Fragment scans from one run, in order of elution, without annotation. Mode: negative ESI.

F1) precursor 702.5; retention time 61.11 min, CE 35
++++ (over 50%):
267.1
+++ (15 to 50%):
452.2 / 268.2 / 255.2
++ (4 to 15%):
453.3 / 256.2
+ (up to 4%):
642.6 / 599.3 / 464.3 / 434.1

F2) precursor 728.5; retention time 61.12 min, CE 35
++++ (over 50%):
267.2
+++ (15 to 50%):
659.1 / 478.3 / 281.2
++ (4 to 15%):
709.9 / 667.3 / 660.4 / 282.2 / 268.2
+ (up to 4%):
479.2

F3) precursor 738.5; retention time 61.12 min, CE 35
++++ (over 50%):
279.2
+++ (15 to 50%):
476.3 / 280.3
+ (up to 4%):
720.5 / 719.2 / 692.7 / 677.2 / 670.6 / 477.2 / 458.3

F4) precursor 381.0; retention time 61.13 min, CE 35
++++ (over 50%):
380.9 / 302.1 / 265.1
+++ (15 to 50%):
303.2 / 231.0
++ (4 to 15%):
337.1 / 306.2 / 266.1 / 168.9 / 118.9

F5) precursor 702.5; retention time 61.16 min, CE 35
++++ (over 50%):
267.2
+++ (15 to 50%):
452.2 / 255.2
++ (4 to 15%):
268.2
+ (up to 4%):
654.8 / 632.7 / 453.2 / 446.1 / 434.2 / 256.1

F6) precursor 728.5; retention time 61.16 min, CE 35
++++ (over 50%):
267.2
+++ (15 to 50%):
659.2 / 478.2 / 281.2
++ (4 to 15%):
710.1 / 668.1 / 660.3 / 295.2 / 282.3 / 268.2

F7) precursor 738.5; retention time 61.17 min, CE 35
++++ (over 50%):
279.2
+++ (15 to 50%):
476.1 / 280.3
++ (4 to 15%):
477.2
+ (up to 4%):
719.4 / 692.8 / 691.0 / 676.4 / 668.7 / 458.4

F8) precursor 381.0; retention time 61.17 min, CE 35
++++ (over 50%):
381.0 / 302.1
+++ (15 to 50%):
303.1 / 265.0 / 169.1
++ (4 to 15%):
346.0 / 335.6 / 322.6 / 230.9 / 119.0

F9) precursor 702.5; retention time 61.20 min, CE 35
++++ (over 50%):
267.2
+++ (15 to 50%):
452.2 / 255.3
++ (4 to 15%):
453.3 / 268.2
+ (up to 4%):
656.2 / 655.0 / 599.4 / 434.3 / 256.3

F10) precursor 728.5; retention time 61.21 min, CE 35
++++ (over 50%):
267.2
+++ (15 to 50%):
659.2 / 281.2 / 268.3
++ (4 to 15%):
710.0 / 667.2 / 660.3 / 478.2 / 282.2
+ (up to 4%):
668.2

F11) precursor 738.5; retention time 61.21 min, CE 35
++++ (over 50%):
279.2
++ (4 to 15%):
476.2 / 280.2
+ (up to 4%):
705.5 / 692.9 / 692.0 / 676.5 / 669.1 / 477.2 / 459.3

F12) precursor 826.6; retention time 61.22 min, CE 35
++++ (over 50%):
766.4
+++ (15 to 50%):
767.3 / 765.6 / 764.3
++ (4 to 15%):
779.6
+ (up to 4%):
809.7 / 806.1 / 780.3 / 778.7 / 688.7

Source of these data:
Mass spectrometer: Thermo Scientific LTQ FT
